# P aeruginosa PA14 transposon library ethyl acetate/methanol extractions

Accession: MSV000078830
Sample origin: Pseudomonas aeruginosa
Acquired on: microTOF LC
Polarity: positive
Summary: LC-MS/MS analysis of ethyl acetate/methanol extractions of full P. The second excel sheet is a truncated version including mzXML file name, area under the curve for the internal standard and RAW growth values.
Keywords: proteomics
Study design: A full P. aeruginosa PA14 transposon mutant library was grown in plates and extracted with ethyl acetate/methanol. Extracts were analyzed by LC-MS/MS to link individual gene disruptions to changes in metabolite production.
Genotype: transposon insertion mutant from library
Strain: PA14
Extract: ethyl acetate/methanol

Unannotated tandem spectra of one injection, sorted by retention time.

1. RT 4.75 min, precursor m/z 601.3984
mz: [201.110, 246.138, 254.152, 259.125, 287.182, 288.194, 289.195, 297.082, 312.198, 314.211, 315.211, 316.211, 347.174, 458.338, 476.152, 487.091, 500.219, 581.376]
intensity: [6, 6, 8, 6, 12, 60, 21, 7, 14, 100, 27, 10, 7, 6, 6, 7, 6, 6]

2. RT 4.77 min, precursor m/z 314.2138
mz: [158.061, 159.068, 160.074, 162.056, 172.075, 173.079, 174.054, 175.061, 176.070, 184.075, 185.083, 186.088, 188.069, 198.088, 210.093, 216.100, 296.205, 314.210]
intensity: [14, 44, 13, 9, 46, 7, 8, 19, 7, 19, 5, 7, 12, 8, 5, 6, 10, 100]

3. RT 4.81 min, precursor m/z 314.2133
mz: [146.058, 158.060, 159.067, 160.073, 162.054, 172.076, 173.082, 174.058, 175.062, 176.068, 183.067, 184.075, 185.081, 188.070, 198.088, 296.202, 312.204, 314.211]
intensity: [8, 12, 41, 10, 16, 39, 8, 8, 17, 9, 10, 24, 9, 12, 7, 11, 9, 100]

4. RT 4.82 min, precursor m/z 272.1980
mz: [93.057, 104.043, 149.042, 159.070, 168.079, 172.074, 173.080, 175.062, 176.072, 184.073, 185.085, 186.053, 188.075, 199.090, 228.091, 231.114, 270.184, 272.200]
intensity: [9, 9, 9, 58, 8, 23, 23, 27, 8, 40, 30, 22, 9, 8, 7, 8, 42, 100]

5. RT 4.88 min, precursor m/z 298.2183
mz: [145.048, 159.069, 160.072, 162.052, 172.075, 173.082, 183.065, 184.074, 185.079, 186.089, 196.073, 197.080, 198.090, 210.091, 211.100, 212.108, 296.201, 298.216]
intensity: [3, 28, 4, 2, 29, 7, 3, 9, 4, 6, 3, 2, 4, 11, 4, 3, 18, 100]

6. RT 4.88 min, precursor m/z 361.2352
mz: [73.026, 81.074, 93.100, 96.088, 109.103, 135.118, 146.061, 153.132, 169.039, 171.134, 186.090, 249.111, 285.239, 290.148, 320.192, 340.213, 345.219, 361.238]
intensity: [5, 8, 7, 4, 7, 11, 8, 6, 7, 5, 4, 14, 5, 7, 6, 9, 5, 100]

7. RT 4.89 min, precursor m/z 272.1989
mz: [116.055, 120.050, 146.061, 159.066, 160.074, 168.087, 169.089, 172.073, 174.052, 175.065, 184.077, 185.081, 186.054, 189.075, 198.085, 217.974, 270.185, 272.200]
intensity: [5, 6, 5, 25, 10, 5, 6, 11, 7, 21, 14, 13, 8, 6, 7, 6, 17, 100]

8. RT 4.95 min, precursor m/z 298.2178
mz: [158.056, 159.068, 160.071, 162.052, 172.075, 173.077, 175.062, 184.074, 185.083, 186.085, 196.074, 198.090, 199.101, 210.091, 211.096, 212.106, 296.199, 298.215]
intensity: [2, 27, 4, 2, 34, 5, 2, 20, 24, 7, 2, 7, 2, 5, 2, 2, 6, 100]

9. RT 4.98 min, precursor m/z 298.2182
mz: [145.048, 159.068, 160.070, 168.082, 170.057, 172.074, 173.081, 183.067, 184.074, 185.081, 186.088, 187.097, 188.089, 198.088, 199.097, 210.090, 296.199, 298.216]
intensity: [1, 20, 2, 3, 1, 18, 3, 2, 22, 15, 9, 1, 1, 3, 1, 3, 5, 100]

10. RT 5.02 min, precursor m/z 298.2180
mz: [158.057, 159.069, 160.072, 168.084, 172.075, 173.082, 183.068, 184.076, 185.082, 186.090, 196.071, 197.083, 198.093, 199.097, 210.092, 211.087, 296.201, 298.216]
intensity: [2, 20, 2, 3, 17, 5, 2, 28, 15, 8, 1, 1, 3, 1, 3, 1, 4, 100]

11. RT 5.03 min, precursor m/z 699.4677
mz: [89.061, 170.052, 197.135, 211.131, 248.112, 249.097, 298.215, 315.100, 361.234, 361.888, 362.236, 363.236, 408.270, 553.339]
intensity: [3, 2, 3, 2, 2, 2, 3, 5, 100, 2, 17, 3, 2, 3]

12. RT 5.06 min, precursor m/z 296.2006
mz: [158.060, 159.067, 160.076, 168.081, 172.076, 173.084, 183.066, 184.075, 185.083, 186.094, 196.073, 198.090, 199.095, 200.104, 210.091, 211.094, 212.109, 296.201]
intensity: [7, 73, 8, 25, 42, 9, 13, 100, 95, 19, 8, 26, 13, 10, 19, 10, 7, 21]

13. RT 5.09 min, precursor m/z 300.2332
mz: [159.068, 160.072, 168.080, 172.076, 173.081, 184.076, 185.081, 186.088, 198.091, 298.216, 300.232]
intensity: [19, 3, 3, 17, 4, 15, 13, 5, 2, 49, 100]

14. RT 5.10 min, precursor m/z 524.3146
mz: [153.128, 169.044, 174.022, 183.101, 187.059, 188.103, 211.128, 251.092, 263.111, 287.104, 302.135, 317.118, 357.189, 358.198, 379.233, 381.100, 381.258, 409.161]
intensity: [14, 11, 11, 9, 9, 9, 51, 9, 10, 9, 8, 9, 78, 22, 9, 9, 100, 9]

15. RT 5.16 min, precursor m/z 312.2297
mz: [146.061, 158.062, 159.068, 160.071, 168.080, 172.074, 173.084, 174.061, 175.061, 184.075, 185.085, 186.055, 188.073, 198.092, 212.105, 226.114, 227.096, 312.226]
intensity: [45, 29, 29, 18, 21, 25, 18, 20, 100, 41, 17, 15, 55, 43, 22, 14, 15, 50]

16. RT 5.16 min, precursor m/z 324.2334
mz: [158.056, 159.067, 160.073, 168.083, 172.074, 173.083, 182.095, 183.072, 184.076, 185.082, 186.091, 191.031, 198.093, 199.105, 210.085, 212.104, 214.121, 324.232]
intensity: [4, 27, 17, 6, 60, 8, 5, 7, 41, 22, 9, 4, 33, 5, 8, 5, 10, 100]

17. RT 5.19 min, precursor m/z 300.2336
mz: [159.068, 160.073, 168.080, 172.076, 173.081, 184.076, 185.083, 186.091, 198.090, 298.218, 300.233]
intensity: [17, 2, 3, 15, 3, 19, 12, 5, 2, 46, 100]

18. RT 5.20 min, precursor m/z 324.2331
mz: [146.028, 159.068, 160.074, 172.076, 173.081, 182.102, 183.068, 184.075, 185.083, 186.087, 190.031, 198.088, 199.100, 200.104, 210.102, 224.107, 226.122, 324.233]
intensity: [3, 18, 11, 68, 14, 4, 3, 36, 28, 9, 3, 34, 5, 5, 4, 3, 3, 100]

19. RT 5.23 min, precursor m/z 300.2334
mz: [118.068, 159.069, 160.073, 168.081, 172.076, 173.082, 174.082, 175.060, 184.075, 185.081, 186.092, 214.123, 298.216, 300.234]
intensity: [1, 19, 3, 1, 11, 4, 1, 1, 6, 2, 3, 1, 19, 100]

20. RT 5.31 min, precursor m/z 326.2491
mz: [145.054, 146.031, 159.068, 160.074, 168.079, 172.075, 173.078, 175.065, 183.065, 184.075, 185.081, 186.087, 188.078, 198.090, 199.095, 212.104, 324.233, 326.247]
intensity: [4, 3, 19, 11, 5, 42, 10, 3, 4, 19, 7, 4, 3, 13, 10, 4, 57, 100]

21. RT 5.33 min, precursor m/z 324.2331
mz: [159.067, 160.073, 168.074, 172.077, 173.080, 183.069, 184.077, 185.083, 186.093, 196.072, 198.092, 199.095, 200.109, 210.092, 214.124, 224.106, 226.117, 324.234]
intensity: [28, 8, 3, 62, 10, 6, 25, 11, 9, 2, 36, 9, 3, 5, 2, 3, 2, 100]

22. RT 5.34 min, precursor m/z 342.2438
mz: [158.059, 159.068, 160.070, 172.073, 175.061, 184.072, 185.083, 186.059, 196.072, 198.091, 199.085, 200.105, 211.093, 214.100, 254.156, 324.234, 340.231, 342.241]
intensity: [5, 23, 6, 15, 4, 9, 5, 5, 5, 6, 4, 5, 5, 5, 4, 19, 11, 100]

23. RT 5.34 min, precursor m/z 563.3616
mz: [132.158, 211.084, 214.114, 216.124, 240.096, 271.196, 316.235, 350.927, 367.159, 393.203, 395.217, 408.750, 419.219, 482.952, 560.317, 561.392, 561.661, 563.357]
intensity: [6, 4, 5, 6, 5, 6, 4, 4, 4, 5, 5, 6, 4, 10, 7, 20, 6, 100]

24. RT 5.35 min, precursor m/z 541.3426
mz: [140.092, 187.047, 211.127, 225.146, 286.166, 331.200, 343.161, 355.239, 357.192, 371.206, 372.208, 395.273, 396.292, 415.219, 438.193, 471.852, 520.335, 541.343]
intensity: [4, 4, 4, 11, 4, 3, 4, 5, 10, 9, 5, 16, 3, 3, 4, 4, 4, 100]

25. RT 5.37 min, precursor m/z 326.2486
mz: [159.068, 160.074, 168.082, 172.075, 173.080, 183.069, 184.074, 185.083, 186.089, 198.092, 199.094, 200.103, 214.124, 225.116, 226.121, 254.154, 324.231, 326.248]
intensity: [18, 5, 1, 42, 11, 3, 13, 5, 3, 15, 4, 2, 2, 2, 2, 2, 31, 100]

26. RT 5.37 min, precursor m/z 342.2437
mz: [145.048, 158.063, 159.067, 172.074, 173.074, 175.065, 176.066, 184.076, 186.061, 188.066, 198.089, 210.091, 216.095, 238.122, 254.156, 324.236, 340.230, 342.241]
intensity: [5, 6, 28, 20, 6, 6, 7, 9, 5, 15, 5, 5, 5, 5, 12, 9, 19, 100]

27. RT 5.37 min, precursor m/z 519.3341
mz: [95.085, 101.062, 149.127, 151.041, 153.125, 167.143, 173.091, 185.155, 214.048, 221.137, 265.193, 309.212, 378.158, 463.237, 498.312, 508.264, 517.370, 519.335]
intensity: [5, 4, 5, 4, 12, 9, 4, 5, 4, 4, 5, 4, 4, 4, 5, 4, 4, 100]

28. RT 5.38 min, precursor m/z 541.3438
mz: [133.082, 211.130, 225.133, 260.152, 268.170, 271.196, 286.166, 293.021, 328.121, 357.174, 358.212, 371.204, 395.279, 396.265, 505.322, 523.260, 538.297, 541.342]
intensity: [7, 8, 7, 10, 7, 7, 7, 7, 8, 10, 7, 9, 23, 10, 12, 8, 8, 100]

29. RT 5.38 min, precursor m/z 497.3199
mz: [133.086, 153.126, 163.146, 166.094, 167.147, 181.080, 214.123, 252.175, 260.152, 312.032, 404.315, 448.324, 477.308, 497.319]
intensity: [8, 11, 7, 7, 7, 7, 5, 5, 9, 7, 6, 7, 7, 100]

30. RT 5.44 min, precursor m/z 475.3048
mz: [231.085, 233.066, 242.939, 251.049, 269.090, 279.221, 280.704, 286.187, 287.169, 303.012, 307.113, 308.103, 318.699, 363.170, 364.160, 473.340]
intensity: [9, 9, 8, 13, 6, 10, 8, 8, 7, 6, 20, 8, 7, 10, 7, 100]

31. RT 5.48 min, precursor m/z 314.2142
mz: [129.076, 146.123, 159.063, 172.076, 175.060, 181.037, 184.073, 185.073, 186.067, 187.035, 188.074, 200.067, 201.074, 214.076, 231.085, 308.193, 312.225, 314.218]
intensity: [10, 12, 26, 23, 50, 10, 22, 10, 20, 10, 16, 10, 11, 11, 11, 11, 40, 100]

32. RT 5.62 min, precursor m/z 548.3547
mz: [89.061, 161.099, 163.133, 173.083, 179.147, 185.152, 221.130, 239.099, 260.164, 263.039, 286.177, 333.186, 545.367, 546.380, 548.350]
intensity: [5, 7, 6, 7, 4, 4, 5, 4, 5, 4, 5, 5, 12, 12, 100]

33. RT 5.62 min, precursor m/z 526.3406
mz: [89.061, 133.083, 137.135, 174.065, 180.113, 242.150, 260.163, 270.185, 301.107, 341.114, 342.123, 355.191, 442.459, 455.234, 509.334, 510.317, 523.290, 526.336]
intensity: [9, 9, 9, 6, 10, 5, 12, 6, 7, 7, 6, 8, 8, 7, 11, 10, 6, 100]

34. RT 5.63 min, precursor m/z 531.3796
mz: [83.084, 95.083, 107.085, 109.097, 111.088, 135.118, 137.130, 153.129, 161.137, 163.149, 171.137, 179.142, 181.159, 182.160, 199.170, 230.108, 284.164, 531.384]
intensity: [10, 8, 7, 8, 15, 17, 14, 51, 10, 34, 25, 29, 36, 11, 29, 7, 7, 100]

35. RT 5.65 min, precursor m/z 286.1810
mz: [118.068, 146.061, 147.073, 159.072, 162.060, 168.088, 175.063, 176.070, 186.060, 187.059, 188.070, 198.093, 200.079, 201.074, 202.088, 214.096, 222.086, 275.178]
intensity: [12, 61, 20, 14, 10, 10, 100, 47, 81, 33, 46, 12, 15, 24, 10, 10, 14, 11]

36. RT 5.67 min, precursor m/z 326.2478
mz: [120.037, 146.028, 159.064, 160.079, 172.072, 184.073, 185.082, 186.093, 190.032, 191.035, 192.020, 214.123, 256.158, 258.244, 288.121, 298.205, 310.339, 326.247]
intensity: [4, 6, 27, 4, 6, 28, 15, 4, 5, 4, 5, 4, 4, 4, 4, 6, 4, 100]

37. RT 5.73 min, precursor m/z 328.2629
mz: [159.069, 165.167, 172.075, 173.080, 184.075, 185.079, 185.143, 198.094, 199.100, 200.071, 209.107, 214.093, 217.983, 221.090, 240.135, 272.152, 326.248, 328.264]
intensity: [23, 5, 19, 10, 22, 17, 6, 4, 5, 4, 4, 4, 4, 4, 4, 5, 69, 100]

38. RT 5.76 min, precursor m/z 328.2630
mz: [72.988, 97.009, 119.089, 145.069, 159.065, 160.076, 168.077, 169.089, 172.078, 175.059, 184.075, 185.080, 186.093, 188.077, 198.089, 200.099, 326.247, 328.263]
intensity: [8, 4, 4, 4, 25, 4, 7, 4, 19, 6, 33, 8, 15, 4, 4, 5, 100, 92]

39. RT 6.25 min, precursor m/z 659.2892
mz: [124.117, 240.916, 287.190, 305.156, 391.167, 392.167, 655.739, 659.287]
intensity: [7, 5, 4, 3, 5, 4, 3, 100]

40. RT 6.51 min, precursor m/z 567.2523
mz: [83.090, 144.075, 163.146, 167.139, 223.237, 247.239, 252.124, 265.250, 266.071, 282.147, 286.183, 294.060, 295.065, 319.975, 386.885, 485.265, 553.323, 567.247]
intensity: [5, 7, 5, 6, 5, 5, 6, 9, 6, 11, 11, 100, 15, 5, 5, 6, 5, 44]

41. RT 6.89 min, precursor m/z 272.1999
mz: [129.055, 130.070, 144.088, 146.061, 147.064, 159.066, 160.111, 168.088, 172.086, 175.063, 184.074, 188.073, 198.112, 199.085, 200.063, 268.881, 270.190, 272.202]
intensity: [7, 8, 6, 8, 7, 24, 8, 6, 9, 15, 13, 9, 7, 7, 9, 6, 31, 100]

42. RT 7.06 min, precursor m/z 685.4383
mz: [283.180, 291.228, 327.261, 333.075, 349.059, 391.165, 401.060, 599.179, 628.152, 643.302, 644.302, 645.319, 661.299, 667.242, 677.971, 681.896, 683.233, 685.444]
intensity: [1, 1, 2, 1, 1, 1, 1, 1, 1, 17, 9, 2, 2, 1, 1, 1, 5, 100]

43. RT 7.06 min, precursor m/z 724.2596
mz: [333.033, 335.172, 359.053, 377.063, 415.112, 433.123, 495.264, 549.218, 667.208, 669.199, 683.239, 684.247, 685.239, 685.445, 686.246, 686.448, 687.444, 703.446]
intensity: [6, 2, 4, 3, 4, 2, 2, 4, 10, 3, 63, 21, 22, 100, 5, 33, 4, 2]

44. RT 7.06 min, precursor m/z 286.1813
mz: [129.064, 130.067, 146.063, 147.066, 162.043, 174.063, 175.064, 176.075, 185.085, 186.060, 187.064, 188.073, 198.087, 199.092, 202.102, 261.175, 284.337, 286.185]
intensity: [7, 10, 9, 13, 9, 7, 58, 12, 7, 59, 7, 25, 17, 7, 7, 7, 11, 100]

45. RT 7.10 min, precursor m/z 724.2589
mz: [224.050, 359.052, 415.108, 418.111, 627.176, 667.209, 669.208, 683.240, 684.244, 685.236, 685.441, 686.233, 686.445, 687.459, 703.449]
intensity: [2, 3, 2, 2, 2, 5, 3, 41, 15, 20, 100, 3, 27, 2, 2]

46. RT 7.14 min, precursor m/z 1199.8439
mz: [537.397, 538.400, 539.398, 685.439, 686.441]
intensity: [100, 23, 5, 10, 5]

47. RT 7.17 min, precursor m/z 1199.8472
mz: [537.396, 538.398, 539.396, 685.436, 686.437]
intensity: [100, 26, 7, 10, 5]

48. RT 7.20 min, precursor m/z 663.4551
mz: [251.052, 307.111, 327.079, 328.078, 363.173, 383.138, 384.144, 439.201, 440.206, 495.261, 496.267, 497.272, 551.324, 552.329, 607.393, 608.389, 609.387, 663.450]
intensity: [6, 4, 7, 4, 3, 24, 8, 52, 10, 100, 24, 3, 55, 23, 21, 6, 5, 5]

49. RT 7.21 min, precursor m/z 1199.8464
mz: [537.394, 538.397, 539.393, 685.439, 686.436]
intensity: [100, 26, 6, 11, 5]

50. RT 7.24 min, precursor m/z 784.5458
mz: [122.097, 123.098, 124.081, 383.145, 439.212, 551.334, 552.379, 553.338, 608.317, 664.420]
intensity: [100, 13, 5, 5, 7, 11, 4, 4, 4, 5]

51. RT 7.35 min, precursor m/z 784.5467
mz: [122.097, 123.095, 124.088, 288.207, 304.857, 311.290, 327.256, 451.854, 496.284, 527.425, 552.330, 558.839, 607.390, 608.380, 663.435, 723.461]
intensity: [100, 13, 10, 2, 5, 2, 2, 3, 3, 3, 3, 3, 2, 2, 3, 2]

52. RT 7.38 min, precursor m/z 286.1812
mz: [146.067, 147.072, 156.088, 158.062, 172.095, 174.049, 175.064, 176.076, 183.059, 184.078, 186.055, 187.053, 188.070, 189.075, 200.070, 201.080, 204.096, 286.185]
intensity: [16, 9, 10, 7, 15, 9, 50, 10, 7, 22, 87, 9, 28, 16, 12, 7, 6, 100]

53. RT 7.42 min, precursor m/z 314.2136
mz: [130.085, 146.062, 159.074, 161.057, 174.057, 175.061, 176.064, 184.070, 188.078, 189.067, 192.059, 202.089, 214.086, 295.176, 312.326, 314.209]
intensity: [7, 7, 6, 8, 8, 19, 7, 8, 16, 7, 6, 6, 8, 11, 8, 100]

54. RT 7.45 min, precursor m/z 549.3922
mz: [228.159, 258.152, 270.200, 292.127, 298.361, 302.214, 314.209, 379.164, 384.082, 403.368, 439.341, 481.244, 546.364, 547.453]
intensity: [87, 51, 51, 49, 54, 92, 100, 95, 62, 64, 64, 54, 67, 36]

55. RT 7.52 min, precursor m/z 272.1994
mz: [146.061, 147.064, 159.070, 168.071, 172.074, 173.080, 174.048, 175.068, 184.076, 185.081, 186.081, 188.071, 189.101, 198.102, 200.108, 203.091, 270.190, 272.200]
intensity: [5, 4, 22, 7, 13, 6, 6, 15, 31, 33, 6, 9, 4, 4, 7, 6, 53, 100]

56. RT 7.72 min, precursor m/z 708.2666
mz: [299.026, 315.052, 317.042, 333.057, 383.082, 385.083, 433.127, 595.147, 651.204, 652.206, 653.204, 667.239, 668.238, 668.741, 669.235, 670.233, 671.224, 685.256]
intensity: [6, 4, 5, 4, 5, 4, 4, 4, 12, 6, 4, 100, 37, 5, 44, 8, 4, 6]

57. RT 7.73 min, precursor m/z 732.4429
mz: [172.069, 191.140, 230.147, 258.148, 260.163, 271.112, 403.202, 426.185, 452.202, 470.205, 510.264, 526.271, 527.277, 620.301, 658.378, 676.370, 677.378, 732.440]
intensity: [7, 7, 7, 16, 8, 5, 8, 12, 7, 14, 5, 74, 19, 6, 6, 16, 11, 100]

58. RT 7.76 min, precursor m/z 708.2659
mz: [315.054, 317.033, 321.173, 333.058, 399.091, 433.127, 445.045, 477.156, 481.057, 595.134, 611.188, 651.205, 653.205, 667.241, 668.238, 669.236, 670.245, 671.231]
intensity: [10, 13, 6, 19, 7, 7, 8, 7, 6, 9, 8, 13, 9, 100, 42, 42, 11, 6]

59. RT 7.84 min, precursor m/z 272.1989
mz: [132.048, 159.068, 160.079, 168.088, 172.077, 173.079, 175.063, 184.075, 185.083, 186.085, 188.072, 192.067, 200.101, 214.077, 230.147, 270.058, 270.184, 272.201]
intensity: [5, 21, 6, 6, 22, 4, 13, 20, 24, 5, 5, 5, 5, 7, 4, 3, 28, 100]

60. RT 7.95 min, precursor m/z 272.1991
mz: [159.073, 160.079, 172.073, 174.057, 175.059, 184.073, 185.082, 186.086, 187.091, 244.133, 270.186, 272.197]
intensity: [37, 7, 12, 7, 7, 32, 24, 11, 6, 6, 51, 100]

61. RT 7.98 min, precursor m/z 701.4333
mz: [226.955, 331.804, 343.858, 579.351, 618.516, 630.350, 697.637, 698.529, 701.428]
intensity: [15, 4, 8, 4, 4, 5, 6, 5, 100]

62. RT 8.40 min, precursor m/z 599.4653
mz: [163.149, 226.947, 233.192, 260.162, 265.961, 276.267, 300.906, 312.200, 314.197, 340.320, 448.390, 514.981, 558.491, 596.490, 596.887, 597.306, 599.461]
intensity: [5, 9, 3, 3, 4, 4, 5, 3, 4, 4, 5, 6, 3, 2, 3, 7, 100]
